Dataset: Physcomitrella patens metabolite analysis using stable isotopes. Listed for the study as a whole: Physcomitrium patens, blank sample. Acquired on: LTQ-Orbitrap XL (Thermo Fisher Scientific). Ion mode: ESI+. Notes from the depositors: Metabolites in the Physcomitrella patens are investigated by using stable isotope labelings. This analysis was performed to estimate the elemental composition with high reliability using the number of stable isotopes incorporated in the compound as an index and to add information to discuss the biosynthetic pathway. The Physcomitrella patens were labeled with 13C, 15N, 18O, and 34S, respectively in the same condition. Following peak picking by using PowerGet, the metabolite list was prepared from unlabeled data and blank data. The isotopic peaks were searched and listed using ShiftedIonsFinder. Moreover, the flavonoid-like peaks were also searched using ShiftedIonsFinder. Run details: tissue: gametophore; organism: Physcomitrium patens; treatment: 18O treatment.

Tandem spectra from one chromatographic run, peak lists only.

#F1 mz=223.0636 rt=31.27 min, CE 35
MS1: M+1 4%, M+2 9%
m/z 相対強度
207.114 100
208.070 18
209.020 9

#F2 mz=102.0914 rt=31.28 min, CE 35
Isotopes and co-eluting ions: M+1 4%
m/z 相対強度
60.160 29
74.137 3
81.667 100
89.885 6
90.511 24

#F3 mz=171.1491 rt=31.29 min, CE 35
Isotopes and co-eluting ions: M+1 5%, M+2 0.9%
m/z 相対強度
101.102 16
111.091 25
125.078 13
129.166 25
129.953 78
135.134 26
141.136 4
143.190 32
150.035 17
153.072 100
155.076 14
156.113 16

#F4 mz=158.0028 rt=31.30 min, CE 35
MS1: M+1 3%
m/z 相対強度
107.026 23
117.013 100

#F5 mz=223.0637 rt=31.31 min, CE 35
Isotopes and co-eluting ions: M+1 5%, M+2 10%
m/z 相対強度
182.923 3
207.059 100
208.136 20
209.041 8

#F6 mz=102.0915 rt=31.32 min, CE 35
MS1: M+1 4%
m/z 相対強度
57.035 16
68.930 7
69.998 14
83.904 100
98.003 15

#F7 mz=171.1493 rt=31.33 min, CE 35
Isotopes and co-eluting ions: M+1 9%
m/z 相対強度
83.108 7
113.062 4
129.147 16
130.101 74
135.116 16
141.127 7
143.134 21
150.059 24
151.920 3
153.094 100
156.055 5
162.020 11

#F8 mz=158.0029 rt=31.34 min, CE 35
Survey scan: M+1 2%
m/z 相対強度
107.043 25
117.062 100

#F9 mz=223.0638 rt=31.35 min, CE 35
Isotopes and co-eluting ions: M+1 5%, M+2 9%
m/z 相対強度
183.034 3
207.083 100
208.058 21
209.077 8

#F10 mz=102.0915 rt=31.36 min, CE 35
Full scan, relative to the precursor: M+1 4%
m/z 相対強度
60.161 32
74.137 4
81.648 100
90.394 34

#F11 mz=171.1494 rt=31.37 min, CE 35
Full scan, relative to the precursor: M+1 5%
m/z 相対強度
92.972 9
111.099 8
112.964 4
130.127 88
135.170 7
139.176 4
148.059 4
150.076 17
151.161 5
153.163 100
157.106 12
161.929 8

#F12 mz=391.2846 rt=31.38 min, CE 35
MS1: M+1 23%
m/z 相対強度
149.108 100
167.060 20
259.887 6
260.760 8
279.013 28
341.288 6
342.374 11
373.200 12

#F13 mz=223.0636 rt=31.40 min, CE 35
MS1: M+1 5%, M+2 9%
m/z 相対強度
182.981 4
207.082 100
208.127 20
209.076 9

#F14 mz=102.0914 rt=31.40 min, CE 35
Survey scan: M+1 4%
m/z 相対強度
60.180 39
74.145 5
81.621 100
89.905 7
90.572 28

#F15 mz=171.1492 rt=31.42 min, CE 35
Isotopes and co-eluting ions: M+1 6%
m/z 相対強度
117.061 3
130.016 61
143.136 39
147.971 7
150.025 19
151.833 4
153.133 100

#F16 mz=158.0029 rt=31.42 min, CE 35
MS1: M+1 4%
m/z 相対強度
107.106 24
117.067 100

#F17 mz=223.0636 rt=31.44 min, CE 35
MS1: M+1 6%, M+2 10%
m/z 相対強度
207.054 100
209.051 10

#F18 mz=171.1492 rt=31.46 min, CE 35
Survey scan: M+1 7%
m/z 相対強度
89.116 100
153.147 7

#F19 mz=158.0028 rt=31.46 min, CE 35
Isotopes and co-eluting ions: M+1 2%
m/z 相対強度
107.063 23
117.016 100

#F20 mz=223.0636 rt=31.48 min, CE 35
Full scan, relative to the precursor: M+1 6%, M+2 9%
m/z 相対強度
207.096 100
208.097 18
209.061 8

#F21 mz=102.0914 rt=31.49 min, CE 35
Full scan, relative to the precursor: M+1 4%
m/z 相対強度
70.093 5
79.080 6
97.854 9
98.982 100

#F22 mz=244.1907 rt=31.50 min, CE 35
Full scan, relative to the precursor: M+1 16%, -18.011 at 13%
m/z 相対強度
226.170 100

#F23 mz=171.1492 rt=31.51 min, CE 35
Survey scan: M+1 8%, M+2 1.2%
m/z 相対強度
74.042 3
92.021 4
101.042 15
112.113 4
113.125 32
125.158 24
126.054 4
129.998 100
135.134 36
143.108 49
150.174 15
154.140 21
162.121 21

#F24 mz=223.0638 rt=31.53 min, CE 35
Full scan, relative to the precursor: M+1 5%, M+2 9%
m/z 相対強度
207.074 100
208.984 10

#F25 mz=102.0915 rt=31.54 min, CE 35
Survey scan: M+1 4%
m/z 相対強度
60.167 35
74.142 5
81.608 100
89.957 7
90.577 23

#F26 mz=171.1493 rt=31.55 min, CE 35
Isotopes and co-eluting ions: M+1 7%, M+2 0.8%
m/z 相対強度
72.068 100
101.014 4
111.127 6
113.141 4
129.135 7
130.044 33
135.140 8
150.175 5
153.042 37
154.061 3

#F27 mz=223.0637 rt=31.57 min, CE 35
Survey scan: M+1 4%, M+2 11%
m/z 相対強度
207.056 100
209.027 8

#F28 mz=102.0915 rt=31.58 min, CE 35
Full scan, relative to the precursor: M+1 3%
m/z 相対強度
57.056 3
69.956 3
83.953 21
99.080 21
102.091 100

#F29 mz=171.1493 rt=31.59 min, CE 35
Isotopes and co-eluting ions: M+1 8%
m/z 相対強度
89.106 100
130.130 3
153.126 6

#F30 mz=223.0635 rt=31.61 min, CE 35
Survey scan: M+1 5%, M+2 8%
m/z 相対強度
207.059 100
208.982 9

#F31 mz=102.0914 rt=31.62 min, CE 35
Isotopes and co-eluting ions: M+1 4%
m/z 相対強度
70.096 10
83.899 42
99.041 100

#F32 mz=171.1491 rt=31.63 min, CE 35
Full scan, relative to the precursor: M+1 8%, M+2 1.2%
m/z 相対強度
124.958 9
127.130 10
129.124 18
130.065 73
135.098 29
139.040 4
141.036 5
142.998 14
150.173 19
153.089 100
156.152 5
158.983 6
161.859 11

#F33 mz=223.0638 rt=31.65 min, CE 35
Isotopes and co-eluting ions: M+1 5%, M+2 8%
m/z 相対強度
207.089 100
208.152 20
209.044 8

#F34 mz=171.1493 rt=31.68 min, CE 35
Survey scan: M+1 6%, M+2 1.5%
m/z 相対強度
109.072 7
113.011 3
125.136 10
126.159 5
129.003 17
130.029 47
135.081 14
141.098 12
143.042 19
151.031 3
153.086 100
153.929 3
155.029 4
156.101 11

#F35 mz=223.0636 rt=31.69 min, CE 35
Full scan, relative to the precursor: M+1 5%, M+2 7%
m/z 相対強度
207.067 100
208.077 18
209.038 9

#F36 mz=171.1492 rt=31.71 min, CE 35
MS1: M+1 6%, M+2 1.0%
m/z 相対強度
89.118 100
130.138 4
153.198 7

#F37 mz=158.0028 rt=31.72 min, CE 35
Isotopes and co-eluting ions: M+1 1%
m/z 相対強度
107.040 23
117.025 100

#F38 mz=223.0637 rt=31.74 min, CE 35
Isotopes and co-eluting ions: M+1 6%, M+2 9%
m/z 相対強度
207.054 100
208.095 21
209.068 9

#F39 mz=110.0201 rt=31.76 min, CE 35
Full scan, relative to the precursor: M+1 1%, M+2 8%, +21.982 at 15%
m/z 相対強度
89.657 100
98.393 30

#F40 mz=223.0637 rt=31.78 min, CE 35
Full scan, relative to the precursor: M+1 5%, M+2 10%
m/z 相対強度
207.101 100
208.091 17
209.043 9

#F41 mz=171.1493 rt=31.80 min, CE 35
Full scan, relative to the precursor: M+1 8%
m/z 相対強度
72.077 100
73.021 8
109.090 3
111.119 4
113.120 7
125.089 7
130.160 42
135.008 7
143.073 13
159.046 3
162.187 5

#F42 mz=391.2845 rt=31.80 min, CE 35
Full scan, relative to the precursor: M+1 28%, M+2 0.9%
m/z 相対強度
149.016 100
167.083 27
278.894 33
328.066 3
341.393 8
342.191 11
373.057 8

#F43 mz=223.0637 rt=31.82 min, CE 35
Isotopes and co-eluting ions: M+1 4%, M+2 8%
m/z 相対強度
182.935 4
207.052 100
208.070 21
209.039 9

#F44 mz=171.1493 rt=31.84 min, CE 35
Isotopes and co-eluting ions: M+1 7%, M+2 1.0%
m/z 相対強度
97.126 4
111.086 12
113.049 8
130.095 44
143.123 18
150.161 9
153.104 100
154.141 8

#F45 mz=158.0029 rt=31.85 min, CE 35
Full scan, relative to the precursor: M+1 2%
m/z 相対強度
106.989 24
116.985 100

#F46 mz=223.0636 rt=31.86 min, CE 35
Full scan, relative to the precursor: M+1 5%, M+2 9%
m/z 相対強度
207.031 100
208.070 20
209.076 9

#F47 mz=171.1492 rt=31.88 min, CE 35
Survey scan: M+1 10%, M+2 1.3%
m/z 相対強度
85.073 8
125.147 24
126.134 5
127.161 15
130.063 100
139.186 6
140.060 5
140.896 6
148.148 7
156.202 20

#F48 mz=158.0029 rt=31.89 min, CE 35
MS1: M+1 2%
m/z 相対強度
107.082 25
117.015 100

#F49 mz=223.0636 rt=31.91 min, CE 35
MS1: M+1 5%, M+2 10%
m/z 相対強度
207.042 100
208.103 20
209.071 8

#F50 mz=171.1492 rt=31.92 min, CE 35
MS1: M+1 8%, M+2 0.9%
m/z 相対強度
73.082 26
82.982 11
85.077 5
99.058 7
113.086 13
124.965 19
129.101 16
130.116 54
139.119 9
143.079 19
150.186 16
153.133 100
159.047 9
163.014 4

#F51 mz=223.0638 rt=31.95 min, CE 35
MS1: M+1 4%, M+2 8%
m/z 相対強度
207.030 100
208.077 19
209.087 8

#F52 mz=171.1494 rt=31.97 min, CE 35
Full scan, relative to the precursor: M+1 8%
m/z 相対強度
72.105 100
125.136 5
129.121 7
130.053 24
135.165 3
143.181 8
150.049 7
153.108 37
154.155 3

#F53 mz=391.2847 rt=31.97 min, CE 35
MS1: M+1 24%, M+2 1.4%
m/z 相対強度
149.139 100
167.088 22
279.116 31
341.175 9
342.286 10
373.336 7

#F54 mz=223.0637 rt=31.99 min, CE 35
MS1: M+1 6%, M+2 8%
m/z 相対強度
207.069 100
208.066 21
209.083 9

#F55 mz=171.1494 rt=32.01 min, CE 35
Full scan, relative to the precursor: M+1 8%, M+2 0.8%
m/z 相対強度
89.124 100
130.142 4
153.195 6

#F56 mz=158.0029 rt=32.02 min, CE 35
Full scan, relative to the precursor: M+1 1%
m/z 相対強度
107.012 25
117.011 100

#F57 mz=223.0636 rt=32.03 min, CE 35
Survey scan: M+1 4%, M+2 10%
m/z 相対強度
207.076 100
208.099 21
209.038 9

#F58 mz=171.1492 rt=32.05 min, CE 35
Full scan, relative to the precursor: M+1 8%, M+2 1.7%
m/z 相対強度
89.125 100
130.073 5
153.095 7

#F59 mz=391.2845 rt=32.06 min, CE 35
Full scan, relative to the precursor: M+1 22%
m/z 相対強度
149.055 100
166.953 29
278.274 9
278.920 33
341.361 11
342.283 9
372.984 7

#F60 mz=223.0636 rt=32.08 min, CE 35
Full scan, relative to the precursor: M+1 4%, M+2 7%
m/z 相対強度
207.070 100
208.056 18
209.017 9
